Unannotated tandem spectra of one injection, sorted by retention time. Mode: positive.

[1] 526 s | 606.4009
236.240 108
250.253 285
251.251 244
317.279 108
362.312 123
402.798 110
559.835 108
590.587 999
591.594 266
598.304 112
603.400 235
603.447 257
604.425 134
606.395 898

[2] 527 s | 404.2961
117.060 12
120.094 11
121.065 44
122.060 20
122.100 11
138.091 29
183.034 11
208.134 13
305.180 13
365.181 12
401.262 13
402.337 108
402.411 21
404.293 999

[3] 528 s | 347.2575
103.058 68
122.104 79
123.101 83
199.159 63
241.235 79
283.219 79
303.233 63
304.259 106
344.293 180
345.237 169
345.298 432
347.255 999

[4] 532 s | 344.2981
105.071 145
119.088 83
121.104 76
148.076 64
156.141 64
162.839 65
177.142 64
212.904 80
224.206 67
252.237 123
282.284 67
304.262 149
342.334 74
344.294 999

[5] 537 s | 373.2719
138.090 61
147.106 51
163.111 46
228.230 37
264.866 53
304.068 45
311.189 52
332.290 318
333.289 42
370.299 99
371.258 45
371.303 78
373.267 999

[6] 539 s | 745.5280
158.961 63
173.131 58
226.128 58
226.952 93
365.268 70
379.928 59
533.286 79
585.076 65
621.478 111
625.468 57
741.437 63
743.139 55
744.002 58
745.519 999

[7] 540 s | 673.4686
115.083 25
139.121 26
171.131 27
226.949 29
234.175 23
237.099 26
239.181 27
305.175 23
345.150 27
385.289 26
607.113 24
639.408 26
670.502 23
673.466 999

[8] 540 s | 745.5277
95.086 94
165.095 90
173.047 73
183.115 75
200.947 80
225.154 80
286.233 80
313.268 77
471.767 107
494.417 77
585.450 179
621.493 82
743.497 256
745.520 999

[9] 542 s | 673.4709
301.207 15
335.278 20
346.316 16
380.291 80
380.434 15
507.262 15
518.313 29
589.505 16
609.927 17
629.866 15
665.333 18
671.362 17
671.417 25
673.464 999

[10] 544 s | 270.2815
174.088 47
221.851 40
231.847 57
268.268 72
270.279 999

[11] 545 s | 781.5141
143.093 47
301.209 82
332.253 44
335.227 67
371.161 46
469.275 161
469.331 42
470.281 52
551.284 54
553.301 85
667.398 54
777.463 91
779.489 194
781.508 999

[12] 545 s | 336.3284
100.080 93
131.001 73
142.128 68
161.138 98
166.129 68
240.228 106
262.256 70
277.080 85
294.124 85
295.192 130
300.166 74
328.209 74
331.224 100
336.326 999

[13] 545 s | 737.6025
99.082 64
149.080 64
250.160 64
378.331 153
380.291 999
381.292 168
382.299 197
383.291 67
439.384 90
448.433 67
479.367 96
480.378 91
609.204 66
613.472 82

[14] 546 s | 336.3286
114.109 47
125.103 53
153.141 49
205.027 55
212.200 82
226.214 70
257.242 50
291.689 48
294.227 51
295.190 55
313.201 85
333.215 55
334.307 62
336.326 999

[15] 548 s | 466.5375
105.076 70
158.962 61
254.028 76
316.135 58
329.241 64
344.676 71
370.663 67
397.336 60
418.905 62
430.290 58
449.141 58
458.758 58
464.446 96
466.532 999

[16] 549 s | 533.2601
341.279 19
445.237 27
459.218 20
461.270 35
463.279 21
474.240 75
504.210 23
505.260 23
506.259 27
507.265 37
518.232 24
530.379 22
531.398 23
533.253 999

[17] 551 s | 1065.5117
533.254 999
534.255 400
535.269 515
536.273 145
537.270 30

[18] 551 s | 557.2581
133.100 71
148.997 60
202.042 78
235.135 79
285.128 62
289.236 68
302.204 84
472.248 67
485.241 65
486.249 68
519.292 62
539.230 71
555.232 204
557.250 999

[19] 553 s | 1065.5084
533.254 499
534.255 237
535.269 999
535.342 40
536.272 245
537.268 43

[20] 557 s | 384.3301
105.069 999
106.074 219
122.096 915
123.099 234
138.132 204
149.128 204
150.136 219
182.095 204
191.066 258
250.938 258
274.214 204
303.253 234
313.205 204
329.262 243

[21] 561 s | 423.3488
105.068 33
147.121 38
221.226 39
229.074 36
235.059 32
252.840 38
253.841 35
271.897 60
279.191 34
325.044 37
403.146 38
407.811 36
421.783 34
423.343 999

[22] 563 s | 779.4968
301.088 242
373.112 174
385.182 177
413.179 181
423.340 318
469.280 372
541.296 141
542.294 145
551.280 145
560.272 151
612.377 208
761.491 149
762.476 196
779.492 999

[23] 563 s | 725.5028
242.194 70
243.214 74
259.205 85
285.242 72
303.281 54
333.236 85
561.448 336
562.456 212
563.452 58
597.480 130
705.526 55
706.495 68
723.476 76
725.495 999

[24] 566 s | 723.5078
161.132 95
199.145 99
241.193 154
285.242 187
333.245 119
372.323 999
373.326 225
374.326 98
561.451 491
562.453 138
597.473 96
719.494 110
720.501 114
723.497 141

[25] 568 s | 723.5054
147.115 154
159.115 114
202.173 101
259.208 229
267.211 169
285.239 330
286.241 181
333.239 115
372.320 350
373.327 126
561.449 999
562.455 387
603.462 124
721.492 200

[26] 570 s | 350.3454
120.159 77
158.965 90
165.164 82
170.155 108
238.172 75
272.974 78
277.086 70
293.081 70
313.296 95
348.286 138
348.299 135
348.316 163
348.323 140
350.342 999

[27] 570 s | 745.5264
285.232 64
306.907 68
385.285 65
406.256 72
423.337 68
430.906 69
437.233 81
475.864 73
623.501 69
677.466 62
741.483 87
742.493 83
743.498 237
745.521 999

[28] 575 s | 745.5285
163.109 11
226.951 10
365.356 10
393.352 13
430.903 13
438.346 11
623.505 11
716.723 11
724.343 24
727.596 14
741.536 16
742.421 11
743.508 43
745.521 999

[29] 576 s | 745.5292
123.112 14
226.953 40
311.260 17
388.847 15
420.439 18
587.465 26
623.506 25
640.793 15
708.464 15
708.973 18
725.330 14
741.904 16
743.509 61
745.523 999

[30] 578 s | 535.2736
241.053 57
257.214 60
353.097 54
434.250 59
448.219 74
448.261 71
469.893 53
504.317 60
507.278 65
508.274 61
532.541 66
533.255 573
533.368 68
535.268 999

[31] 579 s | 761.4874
95.088 45
105.072 44
211.211 50
226.951 88
315.190 53
430.908 71
469.274 163
522.589 50
533.276 59
637.471 49
725.948 48
758.872 47
759.484 73
761.479 999

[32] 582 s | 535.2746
131.158 68
184.902 75
226.956 118
239.239 69
285.195 61
332.950 70
356.816 63
364.656 65
436.282 63
448.723 67
463.297 79
503.329 63
533.257 145
535.267 999

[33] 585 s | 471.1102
116.052 75
158.967 42
172.114 314
173.118 61
190.031 53
200.950 53
234.900 38
269.029 36
270.018 41
286.038 82
320.863 36
443.231 37
468.533 80
471.105 999

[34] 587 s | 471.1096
116.052 77
172.115 502
208.070 46
216.160 51
237.059 45
263.188 48
268.025 50
286.031 63
288.016 53
406.337 46
468.745 45
469.314 46
469.405 54
471.105 999

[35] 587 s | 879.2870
172.113 91
174.112 88
203.096 58
226.946 54
275.122 54
286.032 102
471.106 999
472.104 203
473.100 604
474.104 163
474.407 68
522.600 295
523.596 136
807.620 61

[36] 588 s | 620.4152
226.950 111
228.072 94
254.149 94
338.182 84
380.146 80
403.750 78
498.288 94
500.196 80
584.856 78
617.930 168
618.430 132
618.522 97
618.871 84
620.408 999

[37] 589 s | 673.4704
202.864 76
226.946 80
266.970 95
355.198 103
498.193 128
548.297 97
549.287 236
550.289 93
562.985 80
573.818 82
600.262 82
642.413 84
643.405 95
673.466 999

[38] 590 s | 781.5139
226.952 160
373.112 76
387.187 69
429.177 73
469.276 156
541.292 112
542.299 72
665.434 74
693.416 327
694.420 94
763.503 76
764.496 157
779.484 212
781.508 999

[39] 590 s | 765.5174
111.114 45
123.116 79
220.939 44
243.084 60
424.900 46
469.278 133
530.767 48
537.305 63
597.466 66
639.497 51
762.432 73
762.497 90
763.495 73
765.511 999

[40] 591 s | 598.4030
46.000 79
158.964 62
209.114 77
212.214 62
216.934 62
298.167 80
316.224 73
341.209 63
369.205 62
439.327 65
461.252 73
482.776 71
595.192 63
598.394 999

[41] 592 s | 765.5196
149.006 27
226.951 44
313.272 26
469.275 120
470.284 30
498.897 24
537.300 57
538.307 28
597.481 22
603.455 28
762.427 26
762.472 21
763.490 61
765.513 999

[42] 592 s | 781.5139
185.042 443
301.090 516
415.151 398
443.193 466
469.275 954
470.278 483
541.303 533
584.514 398
602.529 421
641.392 471
693.420 999
694.415 556
763.496 516
779.502 544

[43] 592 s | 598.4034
137.105 61
185.027 69
226.946 66
227.111 83
254.146 64
285.231 69
286.242 79
305.187 62
430.921 64
439.343 72
592.113 74
595.909 125
596.416 115
598.396 999

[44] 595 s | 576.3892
209.151 71
211.148 71
232.129 83
250.154 69
268.970 86
320.688 88
371.169 71
373.189 74
491.760 74
565.897 89
573.416 382
573.901 93
574.410 318
576.381 999

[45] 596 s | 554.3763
277.159 61
292.298 54
317.286 56
352.900 50
380.285 57
417.250 55
488.873 57
509.205 50
543.880 65
550.624 72
551.634 60
551.898 97
552.397 86
554.368 999

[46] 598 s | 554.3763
144.080 48
226.946 51
311.274 51
323.202 52
370.893 45
496.326 50
508.253 54
522.385 57
525.533 62
543.375 61
543.903 67
551.392 77
552.408 69
554.371 999

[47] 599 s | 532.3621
151.075 59
166.091 48
191.154 43
234.181 41
244.091 50
266.310 74
268.152 40
453.768 40
465.222 56
513.440 46
521.364 92
529.378 49
529.878 79
532.357 999

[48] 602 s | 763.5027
145.049 61
147.121 38
285.247 37
317.204 39
469.271 75
470.281 50
535.303 45
572.503 38
607.226 44
638.532 41
745.487 60
761.492 72
761.511 89
763.496 999

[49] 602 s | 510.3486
142.118 36
226.950 37
306.895 49
321.316 36
422.249 42
430.910 38
451.804 46
454.820 42
473.350 52
499.359 44
502.843 46
507.295 41
508.579 620
510.343 999

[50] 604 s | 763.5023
158.969 82
301.219 72
309.192 62
317.204 92
447.287 65
469.275 189
470.278 114
470.432 65
471.287 62
486.421 65
535.286 84
536.295 122
745.487 69
763.494 999

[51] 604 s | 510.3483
133.105 62
158.971 56
226.947 72
232.861 51
276.004 63
345.849 53
373.218 51
373.970 52
380.817 68
499.359 78
499.853 91
508.355 55
508.580 553
510.343 999

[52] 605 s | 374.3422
161.092 52
165.156 55
182.058 91
216.901 59
238.912 75
243.125 52
250.727 53
257.268 59
277.163 52
307.151 77
323.890 52
372.166 85
372.267 61
374.338 999

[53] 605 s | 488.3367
116.056 71
158.967 121
172.066 47
226.937 62
325.245 54
346.349 73
351.207 50
374.335 75
408.329 52
415.276 52
477.342 80
477.840 56
486.355 77
488.331 999

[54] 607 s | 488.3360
177.116 65
226.951 132
261.126 65
352.932 72
353.793 69
375.337 69
421.235 82
447.309 81
485.338 46
486.352 117
488.332 999

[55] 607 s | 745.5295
184.889 62
226.956 49
285.260 49
298.978 50
339.292 50
362.929 57
386.325 51
443.247 52
489.226 80
623.495 50
674.812 55
709.386 88
743.504 305
745.520 999

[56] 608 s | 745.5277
161.094 30
303.233 30
362.935 33
404.910 30
430.906 48
473.940 32
540.921 35
598.411 32
609.843 29
652.504 31
712.918 28
741.465 32
743.505 138
745.522 999

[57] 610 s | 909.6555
90.978 61
193.055 52
226.950 220
243.954 52
294.217 57
362.935 92
624.204 58
634.869 121
702.851 72
770.853 78
839.489 61
843.690 77
907.679 54
909.647 999

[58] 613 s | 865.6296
203.057 99
226.958 91
287.966 68
320.862 140
414.284 75
450.320 72
471.106 72
522.632 74
539.617 71
546.132 72
590.801 79
592.825 140
796.771 69
865.626 999

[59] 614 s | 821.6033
235.960 89
266.164 79
303.840 86
329.234 74
371.261 93
483.721 76
492.719 76
536.573 74
595.478 81
636.361 67
663.349 83
682.444 83
818.523 74
821.596 999

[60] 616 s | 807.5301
226.952 129
362.924 87
497.309 104
499.901 60
523.600 71
677.362 67
681.417 66
721.253 55
721.448 86
761.493 82
762.496 58
789.520 57
804.330 60
807.520 999

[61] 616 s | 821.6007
103.076 94
158.959 78
194.801 78
227.954 86
252.875 84
308.889 80
385.234 86
411.125 92
494.569 86
500.965 88
522.285 80
524.612 82
685.374 100
821.597 999

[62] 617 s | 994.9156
158.964 63
159.977 66
226.949 139
294.942 73
352.900 66
519.389 63
522.597 999
523.598 822
524.604 143
537.417 65
634.881 66
847.529 61
871.516 63
994.912 75

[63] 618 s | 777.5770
158.966 93
226.950 134
233.091 75
277.173 56
305.175 73
472.926 57
494.573 99
495.296 57
524.867 64
638.426 57
762.437 56
774.879 78
775.883 61
777.568 999

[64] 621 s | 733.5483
127.074 61
156.019 69
226.947 54
275.165 49
379.324 50
411.134 57
428.068 50
430.913 115
522.599 73
527.351 61
554.114 69
612.456 55
617.836 63
733.542 999

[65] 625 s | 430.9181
109.101 67
158.962 118
226.951 999
272.971 60
320.872 91
350.078 62
367.078 57
415.325 71
422.781 80
428.443 60
428.748 55
429.220 61
429.248 57
429.300 58

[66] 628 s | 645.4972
135.127 65
209.160 65
226.955 159
357.377 68
364.330 69
376.893 60
430.906 90
444.860 89
578.697 59
630.516 66
642.592 79
643.389 74
643.512 120
645.495 999

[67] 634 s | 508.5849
90.978 29
144.073 35
184.889 45
184.908 32
226.950 112
238.892 31
306.897 109
442.882 31
463.379 53
464.382 41
467.799 31
505.331 39
506.580 41
508.580 999

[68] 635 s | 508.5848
117.068 74
144.078 82
158.959 74
188.101 104
226.951 105
249.230 77
256.267 84
258.278 79
268.846 74
471.106 100
475.791 79
505.312 124
506.565 74
508.579 999

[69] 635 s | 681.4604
196.173 100
283.086 84
320.870 136
322.226 88
365.208 86
498.932 96
525.835 86
578.381 88
639.287 105
674.708 94
678.550 92
678.599 232
679.602 111
681.451 999

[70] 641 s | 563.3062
158.965 35
226.949 105
362.927 90
430.912 40
435.251 62
447.221 46
448.223 31
508.271 31
535.302 49
536.272 38
560.387 38
561.358 34
561.403 37
563.301 999

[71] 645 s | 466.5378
157.145 20
188.998 20
203.028 17
242.289 36
294.939 21
329.899 24
352.809 20
357.136 19
360.265 21
378.337 22
388.856 18
428.757 19
441.393 23
466.533 999

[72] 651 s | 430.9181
158.965 178
186.016 44
226.951 999
227.951 117
294.936 41
304.165 39
320.865 71
351.706 45
360.328 38
362.921 95
387.201 40
427.315 39
428.731 55
429.324 67

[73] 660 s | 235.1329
120.081 91
122.063 64
135.055 125
205.010 56
233.111 54
235.131 999

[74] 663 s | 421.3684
135.006 57
149.023 68
158.967 54
207.050 75
218.922 68
226.952 116
252.881 73
272.277 58
335.800 57
343.230 58
357.154 55
360.801 58
361.333 57
421.364 999

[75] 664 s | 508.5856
161.016 22
226.951 75
238.261 25
241.269 27
243.288 25
256.297 39
297.177 37
306.885 47
352.828 23
414.772 34
441.297 27
486.329 25
506.552 31
508.579 999

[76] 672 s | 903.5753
158.962 129
205.152 98
225.163 107
226.949 999
227.952 113
229.197 115
425.454 102
430.902 164
498.900 144
625.255 220
702.872 222
741.080 109
900.732 100
901.584 118

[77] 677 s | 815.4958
135.039 70
301.182 80
362.913 85
446.914 77
470.284 138
493.290 72
541.848 83
665.052 73
747.503 999
748.514 345
749.511 185
813.463 97
813.580 77
813.661 82

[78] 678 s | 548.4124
103.954 17
180.093 21
188.984 19
226.951 17
242.933 19
259.031 18
388.866 17
470.969 19
475.301 17
497.275 53
510.861 17
545.371 43
545.550 33
548.409 999

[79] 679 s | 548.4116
184.886 92
270.161 107
277.147 97
307.118 119
354.235 103
363.175 185
420.211 95
475.294 127
497.278 317
545.361 140
545.549 136
546.418 206
546.598 95
548.410 999

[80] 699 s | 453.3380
90.976 37
184.978 30
187.036 412
188.037 90
189.064 43
211.834 37
226.952 34
320.859 30
347.847 33
362.145 39
413.268 38
414.697 42
451.402 33
453.333 999

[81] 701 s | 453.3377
158.959 21
172.119 21
187.036 358
188.043 42
205.047 30
216.922 23
221.857 23
228.274 22
252.885 23
256.301 24
270.904 20
347.213 22
386.984 21
453.335 999

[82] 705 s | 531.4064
158.964 123
160.918 91
191.105 491
226.952 771
253.105 551
254.105 120
362.929 206
398.366 253
399.372 109
430.917 189
528.549 280
529.367 109
529.560 124
531.403 999

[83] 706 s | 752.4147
226.951 248
257.157 116
362.934 140
403.303 125
498.895 118
694.344 110
709.387 999
709.661 116
710.386 410
711.378 813
712.384 239
713.379 114
749.549 120
750.501 160

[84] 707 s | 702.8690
158.964 286
226.952 622
252.883 78
362.926 408
430.916 999
431.912 249
494.569 89
498.902 446
566.890 211
567.897 88
633.441 78
634.895 91
698.982 78
700.561 80

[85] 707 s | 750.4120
226.955 140
430.909 144
449.165 92
654.330 134
693.342 103
694.343 90
709.382 999
710.385 460
711.382 526
712.023 92
712.385 358
713.380 187
746.854 185
748.839 117

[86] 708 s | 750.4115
226.955 71
430.914 67
469.285 55
495.299 61
566.889 60
653.332 60
693.348 67
695.563 59
709.114 54
709.380 999
710.387 486
711.384 425
712.389 363
713.376 54

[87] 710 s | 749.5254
127.045 36
158.971 31
226.950 74
469.274 67
693.347 64
694.343 36
709.380 999
710.384 487
711.380 545
711.471 41
712.381 211
713.383 36
746.839 36
749.517 456

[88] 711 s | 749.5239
226.950 42
469.271 62
521.310 41
709.378 999
710.383 464
711.379 544
712.384 160
713.383 36
749.516 369

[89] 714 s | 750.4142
709.380 999
710.383 478
711.380 497
712.382 196
713.391 40

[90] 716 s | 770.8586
117.068 60
152.153 64
158.964 60
226.950 999
227.957 80
345.160 64
362.928 89
417.013 245
430.911 117
473.070 142
498.898 164
548.566 80
549.102 87
566.885 307

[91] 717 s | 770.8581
158.964 143
226.951 999
294.935 152
360.939 123
362.929 174
417.013 201
430.913 340
473.069 128
498.907 481
499.902 137
504.483 115
566.896 296
634.883 313
767.637 117

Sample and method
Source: Cyanobacteria
Mass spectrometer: maXis
Preparation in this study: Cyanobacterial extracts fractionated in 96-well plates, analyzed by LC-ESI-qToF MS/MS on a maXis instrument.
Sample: method: LC-ESI-qToF MS/MS, maXis
Dataset: Cyanobacteria
